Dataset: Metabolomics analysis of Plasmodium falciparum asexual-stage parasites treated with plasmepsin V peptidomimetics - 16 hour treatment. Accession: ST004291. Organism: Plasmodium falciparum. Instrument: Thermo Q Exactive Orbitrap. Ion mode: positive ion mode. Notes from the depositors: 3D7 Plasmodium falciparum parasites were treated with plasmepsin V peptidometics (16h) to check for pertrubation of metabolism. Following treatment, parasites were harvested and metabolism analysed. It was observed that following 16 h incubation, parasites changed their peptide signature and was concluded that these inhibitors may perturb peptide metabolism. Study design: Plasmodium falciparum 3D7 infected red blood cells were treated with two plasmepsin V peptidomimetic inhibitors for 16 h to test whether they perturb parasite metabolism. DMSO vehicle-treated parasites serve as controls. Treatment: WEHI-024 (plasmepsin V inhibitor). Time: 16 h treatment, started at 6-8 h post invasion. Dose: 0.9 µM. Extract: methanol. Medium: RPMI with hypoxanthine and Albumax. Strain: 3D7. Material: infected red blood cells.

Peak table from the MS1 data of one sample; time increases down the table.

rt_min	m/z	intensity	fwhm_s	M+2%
15.50	940.565	1.2e5	36	-
15.50	614.654	8.5e4	35	-
15.50	269.053	8.2e4	10	-
15.50	166.071	6.7e4	8	-
15.50	645.656	5.2e4	8	-
15.50	539.747	4.8e4	13	-
15.50	216.868	4.0e4	12	-
15.50	480.740	3.8e4	9	-
15.50	510.663	3.7e4	7	-
15.51	738.656	2.9e5	53	-
15.51	96.928	2.9e5	6	-
15.51	576.699	2.1e5	57	-
15.51	878.565	1.4e5	50	-
15.51	938.568	1.2e5	52	-
15.51	416.741	1.0e5	39	-
15.51	347.085	6.1e4	13	-
15.51	628.676	4.7e4	23	-
15.51	112.087	3.5e4	8	-
15.53	414.742	2.0e5	47	-
15.53	778.609	1.4e5	49	-
15.53	1016.477	4.7e4	7	-
15.53	1140.477	3.8e4	30	-
15.54	187.000	1.6e5	13	-
15.54	180.871	1.2e5	58	-
15.54	809.609	6.2e4	17	-
15.54	131.034	6.2e4	7	-
15.54	462.850	4.6e4	20	-
15.54	149.044	3.9e4	4	-
15.56	527.720	5.7e4	10	-
15.56	235.092	5.2e4	8	-
15.56	247.166	4.9e4	5	-
15.56	741.655	3.8e4	19	-
15.56	265.179	3.6e4	15	-
15.58	538.744	3.4e5	47	-
15.58	340.829	1.8e5	53	-
15.58	709.653	5.8e4	7	-
15.58	596.676	5.4e4	10	-
15.58	554.651	4.9e4	8	-
15.58	1077.476	4.3e4	37	-
15.59	370.753	2.9e5	55	-
15.59	452.699	1.8e5	49	-
15.59	372.751	1.4e5	49	-
15.59	194.877	9.5e4	32	-
15.59	707.654	6.3e4	39	-
15.59	859.590	6.1e4	8	-
15.59	608.698	5.2e4	10	-
15.59	1058.499	4.9e4	14	-
15.59	227.152	4.6e4	20	-
15.59	989.542	4.4e4	15	-
15.59	193.143	4.3e4	4	-
15.59	177.099	3.5e4	17	-
15.61	640.698	2.8e5	53	-
15.61	578.698	1.2e5	50	-
15.61	1009.521	5.6e4	8	-
15.61	348.170	3.5e4	13	-
15.62	677.655	1.1e5	41	-
15.62	195.122	9.3e4	423	-
15.62	708.654	8.8e4	16	-
15.62	250.843	6.7e4	29	-
15.62	472.321	5.8e4	11	-
15.62	908.565	5.7e4	20	-
15.62	742.652	5.7e4	31	-
15.62	340.190	5.2e4	8	-
15.62	97.991	4.8e4	7	-
15.62	508.667	4.6e4	10	-
15.64	378.785	3.4e5	45	-
15.64	316.785	3.0e5	52	-
15.64	278.829	2.9e5	54	-
15.64	514.699	1.3e5	43	-
15.64	278.080	1.2e5	12	-
15.64	642.696	8.4e4	36	-
15.64	757.632	8.2e4	22	-
15.64	252.014	3.6e4	10	-
15.65	284.171	3.1e5	23	-
15.65	347.166	2.7e5	15	-
15.65	130.159	8.9e4	37	-
15.65	216.057	5.1e4	10	-
15.65	142.026	4.4e4	17	-
15.65	477.746	4.1e4	4	-
15.65	788.630	3.9e4	18	-
15.65	215.062	3.6e4	12	-
15.67	234.840	2.4e5	54	-
15.67	678.654	2.0e5	54	-
15.67	238.875	1.3e5	57	-
15.67	181.961	1.2e5	15	-
15.67	176.859	6.2e4	41	-
15.67	319.873	6.0e4	10	-
15.67	616.653	4.6e4	16	-
15.67	236.838	4.3e4	18	-
15.67	542.742	3.5e4	14	-
15.69	676.655	2.7e5	54	-
15.69	219.917	1.0e5	15	-
15.69	978.521	8.3e4	40	-
15.69	814.567	7.8e4	19	-
15.69	349.766	7.6e4	28	-
15.69	976.521	7.5e4	42	-
15.69	627.676	6.5e4	20	-
15.69	398.324	5.5e4	10	-
15.69	859.587	5.4e4	8	-
15.69	381.873	4.9e4	10	-
15.69	780.606	4.3e4	10	-
15.69	240.874	3.9e4	8	-
15.69	681.740	3.8e4	9	-
15.70	462.349	5.4e4	7	-
15.70	332.788	4.9e4	11	-
15.70	377.791	4.5e4	6	-
15.70	176.845	4.3e4	11	-
15.70	393.311	4.2e4	10	-
15.70	290.004	3.8e4	23	-
15.70	910.563	3.8e4	11	-
15.72	140.917	6.6e4	45	-
15.72	383.217	3.8e4	22	-
15.72	1027.499	3.5e4	7	-
15.73	838.611	2.5e5	55	-
15.73	708.254	6.0e4	8	-
15.73	381.078	5.9e4	10	-
15.73	218.110	5.6e4	12	-
15.73	554.652	4.8e4	6	-
15.73	960.541	4.5e4	6	-
15.73	280.828	3.8e4	16	-
15.75	144.006	8.3e4	4	-
15.75	996.501	4.2e4	7	-
15.75	942.561	3.8e4	10	-
15.75	752.564	3.6e4	7	-
15.75	860.586	3.5e4	14	-
15.77	727.631	7.7e4	14	-
15.77	977.522	6.3e4	9	-
15.77	1178.430	4.7e4	10	-
15.77	558.720	4.3e4	6	-
15.77	526.722	4.0e4	8	-
15.77	299.712	3.6e4	10	-
15.78	746.210	1.2e5	10	-
15.78	204.006	1.1e5	78	-
15.78	487.203	7.3e4	11	-
15.78	160.181	6.7e4	51	-
15.78	577.699	6.4e4	7	-
15.78	340.191	5.3e4	5	-
15.78	1058.501	4.3e4	8	-
15.80	378.214	1.7e5	49	-
15.80	309.058	9.7e4	10	-
15.80	1078.477	5.9e4	8	-
15.80	285.174	4.1e4	18	-
15.80	534.677	3.8e4	6	-
15.80	725.280	3.7e4	10	-
15.81	265.131	3.3e5	62	-
15.81	96.928	2.6e5	31	-
15.81	493.299	8.4e4	48	-
15.81	657.677	6.1e4	12	-
15.81	826.590	5.3e4	9	-
15.81	646.655	5.1e4	4	-
15.81	716.609	4.9e4	9	-
15.83	827.588	6.7e4	13	-
15.83	926.546	4.6e4	8	-
15.83	245.978	4.4e4	7	-
15.85	914.531	6.3e4	12	-
15.85	695.641	5.3e4	10	-
15.85	1007.521	3.9e4	6	-
15.85	351.250	3.8e4	16	-
15.85	545.704	3.6e4	4	-
15.86	340.328	7.5e4	4	-
15.86	456.351	5.9e4	50	-
15.86	212.129	4.4e4	5	-
15.86	176.901	4.4e4	6	-
15.89	814.582	8.6e4	6	-
15.89	714.625	7.7e4	11	-
15.89	912.545	7.3e4	8	-
15.89	390.717	4.8e4	13	-
15.89	764.600	4.8e4	3	-
15.89	845.574	4.8e4	7	-
15.89	813.583	3.6e4	6	-
15.91	712.631	1.1e5	11	-
15.91	612.675	8.7e4	59	-
15.91	614.670	5.7e4	11	-
15.91	950.506	4.9e4	8	-
15.91	613.669	4.2e4	7	-
15.91	682.517	3.8e4	30	-
15.93	512.720	9.6e4	12	-
15.93	450.719	6.2e4	33	-
15.93	663.649	3.5e4	10	-
15.94	674.675	3.5e4	9	-
15.96	288.007	1.6e5	87	-
15.96	350.763	1.5e5	23	-
15.96	198.923	1.5e5	78	-
15.96	308.772	6.6e4	19	-
15.96	209.069	5.4e4	5	-
15.96	357.027	4.5e4	8	-
15.96	768.576	3.6e4	6	-
15.97	412.764	1.4e5	22	-
15.97	888.516	6.6e4	7	-
15.97	748.607	5.5e4	18	-
15.99	312.808	2.1e5	21	-
15.99	686.609	7.5e4	19	-
15.99	352.762	7.5e4	13	-
15.99	319.072	6.8e4	15	-
15.99	424.695	6.5e4	14	-
15.99	624.623	5.4e4	12	-
15.99	700.616	4.0e4	7	-
15.99	374.808	3.7e4	14	-
15.99	196.105	3.6e4	5	-
15.99	277.730	3.5e4	7	-
16.00	214.850	3.2e5	18	-
16.00	243.980	1.9e5	90	-
16.00	252.805	1.8e5	22	-
16.00	306.774	1.6e5	26	-
16.00	312.827	1.3e5	11	-
16.00	268.818	5.7e4	17	-
16.00	319.160	4.5e4	7	-
16.00	722.585	4.5e4	14	-
16.00	896.481	4.2e4	8	-
16.00	648.651	4.1e4	8	-
16.00	690.601	3.9e4	10	-
16.02	348.784	3.3e5	14	-
16.02	176.893	3.2e5	13	-
16.02	386.740	1.9e5	14	-
16.02	272.873	1.0e5	11	-
16.02	622.630	7.2e4	10	-
16.02	548.697	5.2e4	14	-
16.02	756.576	5.2e4	8	-
16.02	892.505	4.7e4	7	-
16.02	658.604	4.7e4	8	-
16.02	506.782	4.2e4	7	-
16.02	584.675	4.0e4	13	-
16.02	298.993	3.8e4	9	-
16.02	426.693	3.6e4	11	-
16.02	723.582	3.6e4	6	-
16.04	446.761	2.1e5	11	-
16.04	484.717	1.8e5	12	-
16.04	582.695	1.0e5	8	-
16.04	350.782	9.9e4	12	-
16.04	448.737	9.4e4	17	-
16.04	544.739	8.3e4	9	-
16.04	620.648	8.0e4	11	-
16.04	314.806	7.5e4	22	-
16.04	388.739	6.6e4	11	-
16.04	824.532	6.2e4	17	-
16.04	758.565	5.9e4	6	-
16.04	340.328	5.7e4	9	-
16.04	860.505	5.6e4	11	-
16.04	524.669	5.0e4	11	-
16.04	486.694	4.7e4	13	-
16.04	718.622	4.5e4	8	-
16.04	660.597	4.2e4	4	-
16.04	737.586	3.8e4	15	-
16.04	227.131	3.8e4	6	-
16.04	227.213	3.7e4	10	-
16.04	674.595	3.7e4	6	-
16.05	522.671	9.0e4	11	-
16.05	408.805	7.0e4	9	-
16.05	486.717	5.4e4	9	-
16.05	894.494	4.9e4	7	-
16.05	177.091	4.6e4	4	-
16.05	794.537	4.4e4	7	-
16.05	514.718	4.3e4	7	-
16.05	862.494	3.9e4	8	-
16.05	591.634	3.9e4	6	-
16.05	401.142	3.7e4	13	-
16.05	826.528	3.5e4	8	-
16.07	786.565	9.0e4	27	-
16.07	571.660	4.7e4	5	-
16.08	822.543	6.8e4	18	-
16.08	688.604	6.0e4	17	-
16.08	858.517	5.0e4	11	-
16.08	724.576	5.0e4	13	-
16.10	586.652	9.2e4	20	-
16.10	378.716	5.2e4	6	-
16.10	298.096	4.2e4	19	-
16.10	414.763	4.1e4	8	-
16.12	388.718	1.1e5	18	-
16.12	212.086	8.2e4	9	-
16.12	588.648	5.0e4	9	-
16.12	185.116	4.4e4	11	-
16.13	340.203	5.4e4	10	-
16.13	784.583	3.9e4	14	-
16.13	453.447	3.6e4	10	-
16.15	788.559	6.6e4	28	-
16.15	453.410	5.9e4	11	-
16.15	398.324	5.6e4	8	-
16.15	698.546	3.7e4	13	-
16.16	447.067	6.0e4	14	-
16.16	304.248	4.5e4	9	-
16.16	790.554	3.7e4	15	-
16.18	750.594	6.7e4	41	-
16.18	837.540	4.7e4	10	-
16.18	700.616	4.3e4	15	-
16.18	801.572	4.1e4	4	-
16.18	1088.418	3.7e4	14	-
16.18	387.248	3.6e4	13	-
16.21	96.928	1.8e5	6	-
16.21	212.074	5.7e4	9	-
16.21	886.518	5.2e4	12	-
16.21	340.315	4.9e4	12	-
16.21	552.672	4.6e4	7	-
16.21	600.660	4.5e4	6	-
16.21	632.650	4.3e4	10	-
16.23	650.636	9.8e4	24	-
16.23	550.680	5.6e4	19	-
16.23	681.632	4.6e4	9	-
16.23	988.470	3.8e4	9	-
16.24	852.540	5.5e4	26	-
16.24	1001.485	3.7e4	9	-
16.26	340.302	7.9e4	26	-
16.26	986.475	4.5e4	10	-
16.28	360.739	5.8e4	16	-
16.28	912.542	5.3e4	18	-
16.28	261.037	4.4e4	10	-
16.29	814.583	8.4e4	45	-
16.29	732.606	4.7e4	14	-
16.29	833.561	4.3e4	7	-
16.29	782.584	4.1e4	6	-
16.29	845.573	3.8e4	10	-
16.29	813.583	3.5e4	11	-
16.31	290.145	5.2e4	12	-
16.33	740.653	6.3e4	43	-
16.33	329.005	5.7e4	19	-
16.33	763.605	4.9e4	16	-
16.33	497.336	4.6e4	7	-
16.33	646.662	4.5e4	8	-
16.33	462.349	4.4e4	7	-
16.33	744.619	4.2e4	9	-
16.33	595.684	4.1e4	19	-
16.34	96.928	1.3e5	31	-
16.34	914.535	7.5e4	13	-
16.34	613.669	5.0e4	13	-
16.34	826.595	3.5e4	18	-
16.36	812.588	9.4e4	44	-
16.36	840.608	5.5e4	18	-
16.36	540.742	5.1e4	28	-
16.37	640.698	1.0e5	53	-
16.37	738.656	8.1e4	47	-
16.37	576.699	7.2e4	42	-
16.37	745.618	4.7e4	6	-
16.39	714.627	9.6e4	31	-
16.39	850.546	6.9e4	21	-
16.39	614.668	6.7e4	40	-
16.39	695.641	5.2e4	20	-
16.39	752.584	5.0e4	10	-
16.39	777.615	4.7e4	13	-
16.39	226.180	3.8e4	6	-
16.41	309.058	1.1e5	16	-
16.41	678.654	6.2e4	32	-
16.41	1014.489	4.3e4	9	-
16.41	863.564	4.3e4	8	-
16.41	302.899	3.6e4	26	-
16.42	172.985	1.7e5	7	-
16.42	340.203	4.6e4	8	-
16.42	227.130	4.0e4	5	-
16.42	128.070	3.9e4	6	-
16.42	112.087	3.7e4	4	-
16.42	152.055	3.7e4	5	-
16.44	816.575	4.0e4	11	-
16.45	838.612	7.9e4	39	-
16.45	414.739	6.3e4	47	-
16.45	340.314	4.4e4	26	-
16.45	713.627	4.3e4	18	-
16.45	976.521	3.5e4	9	-
16.47	638.699	1.6e5	57	-
16.47	370.753	6.7e4	44	-
16.47	887.331	4.4e4	16	-
16.47	452.699	4.0e4	28	-
16.47	682.627	3.9e4	16	-
16.47	664.642	3.5e4	16	-
16.49	776.614	8.6e4	39	-
16.50	908.261	5.2e4	20	-
16.50	212.074	4.2e4	15	-
16.50	578.698	3.9e4	21	-
16.50	683.623	3.8e4	7	-
16.50	663.647	3.7e4	6	-
16.52	876.569	5.8e4	20	-
16.55	870.306	4.1e4	22	-
16.57	778.609	6.0e4	26	-
16.57	1076.471	3.7e4	5	-
16.58	676.656	1.0e5	45	-
16.58	514.703	5.1e4	5	-
16.58	878.565	4.6e4	27	-
16.58	302.565	4.5e4	21	-
16.58	594.687	4.1e4	11	-
16.60	440.787	5.0e4	13	-
16.60	227.152	4.9e4	23	-
16.60	726.636	4.0e4	10	-
16.62	605.018	6.0e4	15	-
16.62	291.129	4.1e4	6	-
16.65	584.088	1.5e5	12	-
16.65	645.663	4.9e4	13	-
16.65	552.670	3.7e4	10	-
16.65	696.639	3.6e4	10	-
16.67	405.009	7.5e4	7	-
16.67	976.522	3.8e4	8	-
16.68	304.161	4.5e4	11	-
16.73	351.250	4.6e4	19	-
16.73	194.084	4.2e4	24	-
16.73	212.116	4.2e4	29	-
16.73	644.664	3.5e4	8	-
16.78	340.180	8.2e4	12	-
16.78	340.326	7.2e4	6	-
16.78	227.132	5.0e4	13	-
16.78	453.223	4.8e4	5	-
16.78	212.057	4.5e4	12	-
16.78	212.128	4.3e4	5	-
16.80	280.688	6.0e4	7	-
16.80	450.718	4.9e4	8	-
